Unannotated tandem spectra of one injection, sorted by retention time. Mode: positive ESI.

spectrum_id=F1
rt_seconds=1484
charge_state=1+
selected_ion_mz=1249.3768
Peak m/z  Rel. Int.
168.9018  5
223.0631  14
225.0490  5
237.0796  100
238.0811  19
239.0767  10
290.1335  5
309.8610  5
427.4087  5
442.4929  5
750.1398  6
855.6335  5
869.6630  5
888.4412  6
890.9109  5
1027.0199  6
1178.8752  6
1212.5751  6

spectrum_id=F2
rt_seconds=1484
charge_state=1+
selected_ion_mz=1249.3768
Peak m/z  Rel. Int.
905.2026  3
978.2059  5
979.1508  10
1199.6366  5
1200.6072  28
1201.2380  100

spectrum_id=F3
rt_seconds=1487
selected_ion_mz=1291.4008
Peak m/z  Rel. Int.
396.3307  22
836.5227  52
852.8593  24
907.7274  33
928.9774  66
943.8087  42
956.7585  25
958.0932  27
1021.8560  25
1107.8831  18
1203.9572  37
1230.9740  34
1231.6957  19
1238.7399  22
1255.7902  57
1273.1735  21
1273.7848  100
1283.0531  71

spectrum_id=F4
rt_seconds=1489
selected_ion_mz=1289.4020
Peak m/z  Rel. Int.
808.6218  24
850.6770  14
1055.3998  16
1071.0764  15
1114.0439  25
1156.9327  18
1200.2673  15
1204.0365  15
1210.9137  29
1218.2040  22
1228.0609  15
1229.1952  26
1229.8842  15
1231.2952  28
1252.8894  38
1259.2323  17
1270.5088  16
1271.4977  100

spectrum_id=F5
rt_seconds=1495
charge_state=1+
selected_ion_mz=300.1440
Peak m/z  Rel. Int.
83.0730  12
111.0656  43
114.1131  6
168.1130  18
180.9863  16
183.0988  16
202.1625  12
205.2419  23
211.2244  9
227.1834  11
234.2779  37
239.2077  13
242.0834  21
258.0333  32
265.2610  32
270.0684  15
282.1356  13
283.2305  100

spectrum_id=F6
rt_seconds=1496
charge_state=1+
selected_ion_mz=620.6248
Peak m/z  Rel. Int.
250.2314  10
251.2316  10
252.2269  4
253.2517  2
264.2616  54
265.2404  60
266.2378  20
282.2741  7
283.2687  7
284.2712  3
354.3329  5
355.3577  6
589.6066  12
590.6087  14
600.7725  6
601.6165  89
602.5778  100

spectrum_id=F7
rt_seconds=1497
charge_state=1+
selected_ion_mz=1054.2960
Peak m/z  Rel. Int.
147.0655  21
149.0448  79
207.0321  19
221.0843  100
222.0847  22
225.0428  58
239.0946  25
281.0512  92
282.0510  28
285.0096  38
299.0615  56
300.0616  22
341.0174  61
342.0181  28
355.0699  95
356.0704  47
359.0287  44
415.0374  28

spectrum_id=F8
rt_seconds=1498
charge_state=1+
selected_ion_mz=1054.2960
Peak m/z  Rel. Int.
147.0656  19
149.0448  62
207.0321  16
221.0843  89
225.0428  53
239.0949  28
266.9991  20
281.0511  91
285.0096  37
299.0617  62
326.9656  13
341.0176  66
344.9765  17
355.0699  100
359.0284  47
400.9842  21
415.0368  36
429.0887  13

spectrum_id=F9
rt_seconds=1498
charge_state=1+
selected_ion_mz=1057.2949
Peak m/z  Rel. Int.
147.0656  25
149.0449  78
221.0844  100
225.0430  54
239.0948  22
281.0512  74
282.0516  40
283.0486  26
285.0098  29
299.0622  55
300.0624  37
341.0180  52
342.0183  25
355.0699  73
356.0707  58
357.0675  38
359.0280  28
360.0285  22

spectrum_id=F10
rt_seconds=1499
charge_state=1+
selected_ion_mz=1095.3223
Peak m/z  Rel. Int.
264.1535  79
373.3364  19
466.5120  49
473.4827  24
732.7715  19
850.7643  31
863.7645  28
868.7673  43
910.9547  76
922.9298  19
982.0626  25
996.1443  19
1036.3185  55
1037.0701  36
1049.5537  42
1077.3716  65
1078.1045  100
1078.7737  80

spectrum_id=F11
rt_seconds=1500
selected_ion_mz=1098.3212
Peak m/z  Rel. Int.
359.2480  24
429.0849  18
752.4391  21
795.8218  36
838.5145  65
844.8571  26
923.8866  20
927.9315  21
979.7952  32
983.9052  48
1020.9653  23
1037.9071  95
1038.8015  31
1051.8796  29
1062.6462  62
1067.3043  20
1079.8976  100
1081.0443  19

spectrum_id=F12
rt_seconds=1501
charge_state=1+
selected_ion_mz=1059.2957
Peak m/z  Rel. Int.
149.0448  100
221.0846  87
222.0845  39
223.0811  39
225.0430  59
281.0512  73
282.0517  44
283.0488  51
285.0082  33
299.0620  48
301.0586  39
341.0169  41
342.0172  30
343.0155  50
355.0705  49
356.0706  51
357.0670  63
361.0258  34

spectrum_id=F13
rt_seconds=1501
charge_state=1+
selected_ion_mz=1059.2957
Peak m/z  Rel. Int.
268.9580  17
280.9753  37
281.9862  32
283.0059  30
283.9933  17
342.9427  20
354.9956  60
355.9663  69
356.9858  100
357.9748  46
358.9806  25
428.9981  19
430.1119  29
431.0889  42
432.0398  31
505.0420  32
506.0417  30
507.1473  18

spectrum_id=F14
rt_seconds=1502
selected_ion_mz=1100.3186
Peak m/z  Rel. Int.
469.5164  16
695.5125  17
827.8663  19
904.5394  20
911.7393  16
965.7796  18
997.9379  20
1014.7972  20
1039.8256  52
1040.9717  42
1041.7445  39
1054.6497  21
1056.1273  19
1074.9120  51
1076.7263  29
1081.8796  100
1083.9054  15
1091.7217  24

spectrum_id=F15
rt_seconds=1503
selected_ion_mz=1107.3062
Peak m/z  Rel. Int.
664.6243  17
967.8074  14
971.3087  19
1003.5026  13
1022.9081  12
1045.0702  14
1048.3326  17
1049.1769  13
1049.8513  20
1061.7361  15
1062.9534  13
1070.6700  12
1074.8761  100
1075.8536  24
1076.8113  17
1077.4973  13
1088.8971  71
1089.8756  31

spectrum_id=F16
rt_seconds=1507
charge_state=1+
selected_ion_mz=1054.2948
Peak m/z  Rel. Int.
147.0654  21
149.0448  60
207.0322  19
221.0843  97
225.0427  51
239.0952  25
266.9977  17
281.0511  87
285.0094  38
299.0614  62
326.9656  12
341.0174  68
344.9766  18
355.0699  100
359.0287  47
400.9847  19
415.0367  38
429.0874  15

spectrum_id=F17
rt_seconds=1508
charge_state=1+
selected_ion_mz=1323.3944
Peak m/z  Rel. Int.
95.1293  3
100.8690  3
134.0840  3
207.0674  5
223.0636  10
225.0459  3
237.0792  100
238.0798  14
239.0765  11
289.1124  3
299.0661  3
311.0957  5
396.3251  3
455.8070  3
746.9971  3
754.8572  3
762.7548  3
1162.2009  3

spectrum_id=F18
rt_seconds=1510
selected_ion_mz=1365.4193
Peak m/z  Rel. Int.
409.3170  23
666.5178  17
986.9795  37
1031.5084  29
1089.1367  18
1097.7950  27
1149.8207  23
1150.8887  20
1181.4296  22
1227.0498  19
1280.9012  25
1303.8907  35
1305.1818  42
1306.0654  19
1312.9340  25
1314.7334  21
1347.1493  100
1348.2122  79

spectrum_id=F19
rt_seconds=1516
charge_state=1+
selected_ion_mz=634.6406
Peak m/z  Rel. Int.
252.2686  10
253.2722  11
254.2755  4
264.2687  74
265.2719  100
266.2752  28
282.2793  17
283.2825  23
284.2853  6
368.3887  9
369.3925  3
616.6371  19
634.6431  5

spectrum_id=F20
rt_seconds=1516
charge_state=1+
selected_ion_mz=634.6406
Peak m/z  Rel. Int.
264.2282  37
265.2006  48
266.1975  25
282.2036  5
283.2154  5
284.2219  3
368.3420  4
369.3121  4
370.4389  2
603.7459  4
604.5826  14
614.7034  2
615.7805  24
616.5698  100
617.3172  3

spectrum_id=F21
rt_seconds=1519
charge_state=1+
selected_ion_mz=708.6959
Peak m/z  Rel. Int.
340.2485  12
341.2924  17
409.3845  20
435.5009  13
523.6083  12
549.3914  17
575.5577  11
632.7562  65
648.6316  23
650.6216  85
651.6937  12
654.2172  12
663.6110  14
672.9395  16
673.6131  31
690.5726  100
691.5176  71
692.3124  11

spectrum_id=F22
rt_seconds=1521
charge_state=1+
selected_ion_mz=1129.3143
Peak m/z  Rel. Int.
147.0656  24
149.0449  85
207.0322  22
221.0845  100
225.0430  69
239.0950  31
266.9991  31
281.0513  90
282.0519  28
285.0098  43
299.0620  56
341.0177  75
342.0184  29
355.0703  75
356.0706  28
357.0676  25
359.0288  53
360.0299  22

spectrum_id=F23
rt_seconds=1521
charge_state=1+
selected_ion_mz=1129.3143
Peak m/z  Rel. Int.
149.0448  80
207.0322  21
221.0844  100
225.0429  67
239.0950  30
266.9993  23
281.0511  82
282.0515  26
285.0098  40
299.0617  54
341.0176  74
342.0180  31
355.0699  83
356.0702  39
359.0285  54
360.0290  23
400.9844  23
415.0373  25

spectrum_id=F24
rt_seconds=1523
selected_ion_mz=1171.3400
Peak m/z  Rel. Int.
295.2515  10
345.2407  14
437.2523  100
474.1978  8
745.2230  30
803.4709  21
809.5258  16
894.7673  25
909.0771  11
945.0850  15
1055.5461  23
1083.5930  12
1086.1145  30
1087.0171  16
1108.0675  56
1126.0219  8
1153.9381  46

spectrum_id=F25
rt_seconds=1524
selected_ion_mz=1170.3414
Peak m/z  Rel. Int.
465.2101  11
767.6813  6
777.2397  8
847.8483  18
867.8999  38
923.9066  17
986.5963  15
1015.0212  9
1037.7850  13
1085.5204  15
1106.1250  26
1110.5569  56
1111.2114  17
1115.7603  23
1132.6719  38
1133.4814  40
1151.9246  9
1152.8130  100

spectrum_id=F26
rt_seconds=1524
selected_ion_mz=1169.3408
Peak m/z  Rel. Int.
740.3360  8
763.1059  11
776.6060  15
815.7389  33
927.0468  20
1003.7466  10
1010.8338  26
1013.8614  7
1049.1379  18
1051.4473  17
1107.1865  19
1109.2202  17
1122.6510  9
1124.8975  11
1131.8357  12
1134.7239  19
1150.8922  100
1152.1685  10

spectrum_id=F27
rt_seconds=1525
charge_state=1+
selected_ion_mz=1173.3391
Peak m/z  Rel. Int.
790.5164  42
838.4573  100
921.7189  93
979.8462  27
985.1081  19
1041.6655  9
1055.1753  29
1063.2324  40
1088.7151  23
1098.9254  81
1113.7167  8
1122.0752  6
1124.3134  16
1137.8640  37
1142.5846  31
1154.8601  30

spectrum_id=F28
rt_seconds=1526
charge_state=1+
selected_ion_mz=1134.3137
Peak m/z  Rel. Int.
149.0449  94
151.0411  39
221.0843  100
222.0846  43
223.0805  55
225.0428  69
227.0396  54
281.0517  65
283.0483  74
285.0098  38
287.0063  36
299.0617  40
301.0577  40
342.0178  36
343.0153  57
357.0682  73
358.0660  39
361.0267  50

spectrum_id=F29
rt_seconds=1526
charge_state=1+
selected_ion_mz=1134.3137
Peak m/z  Rel. Int.
280.9483  28
281.9518  22
283.0335  29
340.9225  23
342.8924  28
343.9219  19
354.9992  48
355.9724  58
356.9720  95
357.9718  46
359.0677  36
428.9491  41
430.0175  60
431.0147  100
432.0089  67
432.9931  56
505.0395  25
506.0012  21

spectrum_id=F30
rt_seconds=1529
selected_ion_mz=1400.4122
Peak m/z  Rel. Int.
1053.1566  3
1055.3102  2
1126.4095  3
1127.2268  3
1128.2828  4
1129.2914  8
1350.3257  19
1351.3132  100

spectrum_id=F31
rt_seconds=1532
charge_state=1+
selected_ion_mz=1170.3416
Peak m/z  Rel. Int.
705.3024  13
808.3969  12
837.4769  15
898.2639  16
983.1138  14
1076.8126  14
1086.8323  29
1094.8308  16
1096.9205  17
1109.8885  14
1111.0730  35
1111.8392  38
1118.7625  25
1125.7443  17
1129.2726  14
1135.5388  13
1152.8392  40
1153.9041  100

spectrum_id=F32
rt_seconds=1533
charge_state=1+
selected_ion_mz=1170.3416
Peak m/z  Rel. Int.
652.5239  15
763.2907  15
775.4749  13
837.9214  36
881.7823  14
912.6411  14
1061.8063  23
1082.1418  20
1084.6141  18
1085.4425  17
1110.0039  26
1120.5063  15
1123.9966  13
1126.1255  14
1132.4406  21
1149.8647  13
1151.8193  62
1152.7150  100

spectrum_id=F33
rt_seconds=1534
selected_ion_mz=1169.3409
Peak m/z  Rel. Int.
777.4550  16
820.5710  15
883.5375  16
884.5496  9
908.6906  17
912.4836  11
981.5794  9
982.9348  17
998.7823  10
1010.8111  20
1080.9740  11
1106.8888  11
1108.8590  41
1110.2106  32
1133.2156  13
1150.4299  49
1151.2844  100
1151.9739  27

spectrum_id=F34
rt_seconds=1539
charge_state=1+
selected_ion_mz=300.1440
Peak m/z  Rel. Int.
81.0834  8
113.0619  9
137.9911  7
138.9441  9
146.9790  10
202.0992  20
209.0793  7
226.0047  15
240.0110  12
242.1685  7
244.9873  15
247.2561  19
253.2073  8
257.9774  9
266.2006  8
281.2114  11
282.1509  100
283.1591  21

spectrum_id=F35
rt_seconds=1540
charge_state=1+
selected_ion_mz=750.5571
Peak m/z  Rel. Int.
451.3026  28
453.2928  100
465.3024  19
477.3049  62
479.3349  27
491.3249  43
493.3938  7
505.3408  19
507.4387  14
533.3990  12
535.3828  17
547.3427  13
549.3924  16
561.4041  37
563.4079  14
575.4023  56
589.4788  7
733.5396  22

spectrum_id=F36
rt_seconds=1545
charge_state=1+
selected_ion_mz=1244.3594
Peak m/z  Rel. Int.
663.6653  79
829.6012  14
853.6682  43
895.7643  27
939.9224  38
1112.5881  80
1126.7678  34
1185.0386  95
1189.9882  100
1197.1128  32
1199.0574  79
1207.9740  21
1213.6332  49
1226.8766  73
1228.7963  31

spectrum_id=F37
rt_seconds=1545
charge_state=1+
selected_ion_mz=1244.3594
Peak m/z  Rel. Int.
741.0237  12
795.5210  7
895.6306  12
924.3650  15
1029.8260  7
1046.0160  32
1111.8888  20
1155.9149  11
1183.9717  22
1196.2662  6
1206.7823  87
1208.6310  12
1213.7296  30
1225.9053  80
1226.9282  100

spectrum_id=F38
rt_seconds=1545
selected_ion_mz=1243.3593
Peak m/z  Rel. Int.
272.1259  12
752.5090  8
797.2186  10
895.7688  14
909.6990  22
923.9578  21
942.8990  10
986.5109  6
1101.0294  9
1111.4927  12
1120.3531  15
1168.9421  7
1187.7463  5
1199.1366  18
1214.0375  20
1224.9854  100
1225.9968  90
1226.9373  11

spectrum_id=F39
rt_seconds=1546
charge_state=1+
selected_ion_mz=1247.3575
Peak m/z  Rel. Int.
426.2563  9
543.3498  7
642.8580  16
939.9606  23
1114.8700  13
1121.4048  23
1161.7114  21
1165.2932  19
1174.9807  35
1187.2584  7
1211.8055  30
1213.8882  30
1215.8059  18
1220.4532  10
1229.1036  100
1230.1826  29

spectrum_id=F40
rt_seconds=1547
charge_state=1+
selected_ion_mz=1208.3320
Peak m/z  Rel. Int.
281.0785  30
282.0632  32
342.1046  35
343.0586  31
355.0364  61
356.1852  43
357.0861  59
358.0186  41
359.1393  33
429.1031  43
430.1696  68
431.0721  100
432.1653  51
433.1724  42
505.1867  69
506.1507  50
507.1906  44
1191.1829  35

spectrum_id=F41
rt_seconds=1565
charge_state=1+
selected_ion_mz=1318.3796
Peak m/z  Rel. Int.
721.3126  13
856.4270  20
922.9258  29
940.9100  62
967.2602  48
1085.7891  52
1131.0530  37
1173.8357  12
1205.0072  67
1233.4181  16
1258.9512  36
1266.7604  20
1267.8173  100
1290.3649  32
1295.5288  29
1301.4629  51

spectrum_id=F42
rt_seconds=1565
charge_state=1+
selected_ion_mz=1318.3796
Peak m/z  Rel. Int.
497.3887  6
683.8505  8
970.2510  26
977.9611  20
1014.1389  5
1068.1378  13
1125.8878  8
1202.3804  17
1216.8459  23
1233.0165  13
1241.3142  12
1262.8429  23
1272.2828  45
1300.2766  100
1301.2411  29
1305.8049  15

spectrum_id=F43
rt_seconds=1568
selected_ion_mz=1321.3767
Peak m/z  Rel. Int.
618.0498  39
619.2992  35
668.7914  65
963.7996  43
1084.7876  41
1117.6801  28
1165.6815  30
1173.0135  90
1189.2223  74
1202.0422  38
1203.0754  35
1238.7732  30
1259.2190  40
1261.3304  56
1290.7263  39
1302.9362  67
1303.9562  100
1312.1372  60

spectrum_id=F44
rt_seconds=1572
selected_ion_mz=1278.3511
Peak m/z  Rel. Int.
281.0465  24
282.0448  14
325.0222  16
326.9521  17
340.9339  23
342.0243  11
355.0066  100
355.9846  28
356.9700  25
429.0376  57
430.1268  41
431.0388  26
502.9887  39
504.0632  26
505.0967  24
576.7852  10
1259.8784  28
1261.0244  17

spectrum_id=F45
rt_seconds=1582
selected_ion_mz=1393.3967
Peak m/z  Rel. Int.
879.6750  9
1106.8247  8
1230.9193  40
1314.1614  7
1331.3368  71
1333.3823  13
1334.4824  63
1341.9237  17
1374.8435  100
1375.7614  33
1376.9513  24

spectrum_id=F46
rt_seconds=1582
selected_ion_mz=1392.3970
Peak m/z  Rel. Int.
899.8337  13
996.0183  61
1087.7697  60
1106.0137  19
1122.0432  22
1176.8571  23
1291.9398  48
1296.7751  38
1302.0951  28
1307.5287  30
1311.2908  71
1316.2336  27
1327.7723  34
1332.1366  35
1338.7765  26
1347.4320  29
1374.3042  100
1375.1698  34

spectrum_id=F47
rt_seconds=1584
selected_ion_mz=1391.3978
Peak m/z  Rel. Int.
742.5898  21
848.8287  11
949.7488  38
964.1766  20
1043.8987  27
1050.9790  68
1131.9005  21
1190.1166  20
1296.1241  17
1302.1995  13
1325.8015  19
1328.3966  13
1330.4584  16
1356.0542  34
1360.5314  25
1361.9493  23
1374.0936  100
1375.0732  11

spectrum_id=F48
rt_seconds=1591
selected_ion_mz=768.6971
Peak m/z  Rel. Int.
467.3330  27
468.3657  67
469.3600  59
493.3598  32
494.3899  90
495.3719  100
496.3732  30
497.3945  29
521.4054  14
522.4061  41
523.4111  56
524.4204  13
525.4253  20
550.3952  43
551.4174  51
578.4966  39
579.4678  62
751.6343  26

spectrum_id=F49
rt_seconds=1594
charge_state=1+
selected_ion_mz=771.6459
Peak m/z  Rel. Int.
467.3912  7
489.3928  41
493.4216  12
495.4722  3
515.4095  75
516.4048  2
517.4327  19
521.4537  5
523.4299  2
543.4211  38
545.4458  11
549.4527  6
571.4556  34
573.5164  2
577.5057  7
599.4998  44
753.7218  2
771.6384  100

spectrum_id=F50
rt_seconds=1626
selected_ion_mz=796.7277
Peak m/z  Rel. Int.
495.4339  29
496.4137  73
497.4080  55
521.4415  35
522.4348  97
523.4170  100
524.4255  38
525.4293  36
549.4172  18
550.4719  61
551.4797  69
552.5159  10
553.4728  13
577.4985  7
578.4830  34
579.4691  46
778.7867  3
779.6481  21

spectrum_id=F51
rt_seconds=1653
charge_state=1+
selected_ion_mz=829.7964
Peak m/z  Rel. Int.
95.0853  6
109.1011  5
121.1012  2
123.1169  3
135.1170  2
225.2213  10
254.2859  3
272.2967  7
299.2583  3
523.4719  46
570.5477  100

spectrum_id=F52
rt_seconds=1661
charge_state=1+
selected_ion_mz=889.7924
Peak m/z  Rel. Int.
565.5708  12
567.5986  17
577.5208  12
578.6431  21
589.6061  27
590.6445  39
591.5401  37
592.5870  54
601.5778  40
602.6048  65
603.5821  18
605.5852  12
607.6195  29
609.6367  17
618.5511  11
854.7917  20
871.7363  24
872.8719  100

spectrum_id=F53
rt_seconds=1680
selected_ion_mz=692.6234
Peak m/z  Rel. Int.
205.1607  3
209.1321  2
314.3850  2
317.3378  2
369.2704  34
370.2899  100
371.2927  57
427.2930  3
505.4529  2
585.8462  2
591.3995  3
674.8456  13
675.6123  38

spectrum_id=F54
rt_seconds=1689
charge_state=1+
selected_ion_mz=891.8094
Peak m/z  Rel. Int.
591.5090  55
592.4964  100
603.5033  31
604.5016  61
874.6744  17

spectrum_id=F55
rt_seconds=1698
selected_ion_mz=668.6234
Peak m/z  Rel. Int.
369.2687  41
370.2885  100
371.3000  65
651.6036  9

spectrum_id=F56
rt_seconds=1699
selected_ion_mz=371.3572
Peak m/z  Rel. Int.
135.0094  33
161.0580  37
162.0691  51
190.0821  43
203.1050  33
204.1053  36
216.0889  49
234.1362  42
243.1345  39
244.1305  100
245.1221  43
258.1274  54
259.1407  42
260.1710  60
261.1546  38
274.1751  47
288.2047  53
289.2018  38

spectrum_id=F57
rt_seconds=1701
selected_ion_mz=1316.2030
Peak m/z  Rel. Int.
945.6629  5
1149.9509  9
1165.9352  11
1225.9133  61
1256.5536  10
1263.9819  24
1265.9432  7
1267.1227  25
1284.1376  7
1285.9580  14
1298.0031  100
1298.8118  92
1299.7943  10

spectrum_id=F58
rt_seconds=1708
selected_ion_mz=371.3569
Peak m/z  Rel. Int.
135.0554  41
136.0242  38
148.0660  39
161.0523  41
162.0788  59
190.1369  52
204.1496  46
216.1791  42
234.1902  50
244.1787  100
245.1730  61
258.2233  54
259.2104  52
260.2406  54
261.2463  48
274.2334  40
288.2270  53
289.2454  46

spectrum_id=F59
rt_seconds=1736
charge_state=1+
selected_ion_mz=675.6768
Peak m/z  Rel. Int.
119.9412  7
147.1157  9
176.1510  9
185.7863  7
200.2162  6
203.0601  6
212.9207  6
214.0661  6
295.0499  6
305.2448  67
306.2482  100
307.2513  35
333.3480  8
369.3526  11
370.3546  34
371.3617  23
382.7416  7
548.7132  9

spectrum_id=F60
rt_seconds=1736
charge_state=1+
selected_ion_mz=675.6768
Peak m/z  Rel. Int.
305.2102  88
306.2276  100
307.3453  44
369.3091  30
370.3901  3
371.4448  6
615.5261  2
617.4442  3
657.6195  10
658.5903  3

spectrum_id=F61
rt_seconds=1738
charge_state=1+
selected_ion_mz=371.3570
Peak m/z  Rel. Int.
135.0413  36
136.0703  36
147.0370  34
161.0444  35
162.0820  47
190.1188  37
204.1586  44
216.1975  44
230.2189  39
234.2387  41
244.2492  100
245.2446  45
258.2890  57
259.2552  56
260.2711  63
261.2846  37
274.2880  40
288.3062  60

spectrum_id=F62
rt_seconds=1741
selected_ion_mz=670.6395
Peak m/z  Rel. Int.
244.0360  3
303.1462  100
345.2145  3
351.1074  4
369.3131  17
370.3293  29
371.3107  13
478.2712  3
501.3278  4
549.3384  3
555.4280  4
583.2850  3
610.2993  4
624.4241  5
625.3979  4
639.1612  3
652.4810  11
653.4576  10

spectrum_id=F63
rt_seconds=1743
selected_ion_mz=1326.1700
Peak m/z  Rel. Int.
674.5185  51
940.2281  13
997.7825  12
1046.9971  15
1064.9834  26
1177.8920  46
1212.0620  16
1224.3823  7
1252.3466  16
1266.5560  17
1268.0614  31
1278.9254  49
1283.2999  7
1284.7185  28
1285.6387  14
1295.8701  100
1296.5054  15
1308.3033  20

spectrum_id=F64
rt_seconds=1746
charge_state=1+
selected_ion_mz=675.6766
Peak m/z  Rel. Int.
305.1915  73
306.2000  100
307.1964  37
369.3262  3
370.2910  4
371.2917  6
587.3605  2
657.5942  8
658.5515  3

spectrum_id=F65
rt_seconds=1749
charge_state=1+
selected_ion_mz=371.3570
Peak m/z  Rel. Int.
135.0349  47
136.0709  49
147.0780  50
148.0876  54
161.0357  52
162.0644  73
190.1425  59
204.2080  63
230.1949  50
234.2613  64
244.2136  100
245.1979  92
258.2523  60
259.2122  65
260.1829  60
261.2203  59
288.3017  64
289.2766  58

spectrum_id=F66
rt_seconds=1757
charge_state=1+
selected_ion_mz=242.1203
Peak m/z  Rel. Int.
98.0400  9
156.1098  8
159.0735  8
169.0397  14
181.9149  100
183.0216  22
184.2393  6
195.1346  6
196.1395  12
197.0827  7
199.0634  5
199.9721  6
206.9019  5
213.0813  6
214.1549  6
223.1341  8
224.1243  40
225.0887  21

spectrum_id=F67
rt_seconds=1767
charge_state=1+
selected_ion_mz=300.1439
Peak m/z  Rel. Int.
122.9193  9
168.1244  24
169.0522  15
171.0509  10
172.9962  21
185.8946  17
222.9599  8
226.2177  5
239.0356  4
240.0061  28
242.0024  39
254.1118  7
258.0177  29
272.2458  10
282.0210  100
283.0130  99

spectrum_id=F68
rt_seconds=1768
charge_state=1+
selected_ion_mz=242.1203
Peak m/z  Rel. Int.
98.0308  10
114.0559  5
169.0653  18
172.1790  4
181.8459  100
182.9916  9
184.0537  9
185.1090  4
196.0990  10
196.8921  5
200.0071  13
204.9142  4
206.1143  4
208.0898  4
214.0746  5
222.9041  4
224.1295  43
225.2007  14

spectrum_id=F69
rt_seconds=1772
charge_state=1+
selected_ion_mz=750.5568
Peak m/z  Rel. Int.
534.4229  18
555.0806  18
615.3880  16
620.3798  17
626.7034  19
663.4776  35
665.3835  41
674.6703  20
689.7642  32
690.5384  57
691.3834  22
692.3752  73
693.3895  19
707.8503  25
714.3566  20
715.5675  29
732.4528  100
733.4960  67

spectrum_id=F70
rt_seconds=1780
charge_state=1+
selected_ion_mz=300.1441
Peak m/z  Rel. Int.
56.9722  6
106.1302  7
114.0329  31
135.0380  6
145.0179  4
157.0742  5
168.0641  13
176.2152  25
185.0739  5
200.1820  28
239.8935  33
240.7839  21
245.1750  8
251.1738  6
264.2714  5
268.1830  9
282.0313  18
283.1764  100

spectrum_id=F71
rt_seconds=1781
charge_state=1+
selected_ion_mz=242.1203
Peak m/z  Rel. Int.
112.1332  4
114.0401  5
142.1392  3
165.1584  3
169.1065  13
181.9564  100
183.0043  13
184.1012  8
192.0215  4
195.1192  6
195.9751  7
197.1190  3
198.2293  5
199.9089  11
207.0963  8
223.1707  5
224.2492  42
225.2545  20

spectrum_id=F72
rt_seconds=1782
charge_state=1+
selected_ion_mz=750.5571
Peak m/z  Rel. Int.
225.1620  16
444.1874  16
520.2970  16
532.3990  19
589.4825  18
609.3721  14
614.2814  26
615.1293  27
626.5486  20
661.6337  15
663.4258  21
665.2045  24
689.8302  17
690.5428  32
692.3218  57
714.5602  14
732.6035  100
733.5826  30

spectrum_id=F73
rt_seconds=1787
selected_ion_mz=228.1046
Peak m/z  Rel. Int.
112.0634  8
127.9868  11
136.1186  8
168.0040  54
169.0418  52
170.0376  74
174.1381  11
175.0307  8
182.1277  23
186.1956  29
186.9842  35
187.8802  8
192.1481  25
193.1799  16
200.0873  16
209.0181  18
210.1615  100
211.1277  59

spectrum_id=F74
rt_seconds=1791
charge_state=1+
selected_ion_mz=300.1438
Peak m/z  Rel. Int.
99.1304  17
114.0891  8
148.1332  6
165.0067  14
168.0199  27
177.1895  4
178.9279  14
185.8164  5
200.0777  11
206.1798  16
208.1392  14
209.2203  10
210.1615  16
222.2310  6
226.1411  13
240.2048  12
244.1286  6
283.2815  100

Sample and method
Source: Homo sapiens
Mass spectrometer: LTQ Velos ETD
Sample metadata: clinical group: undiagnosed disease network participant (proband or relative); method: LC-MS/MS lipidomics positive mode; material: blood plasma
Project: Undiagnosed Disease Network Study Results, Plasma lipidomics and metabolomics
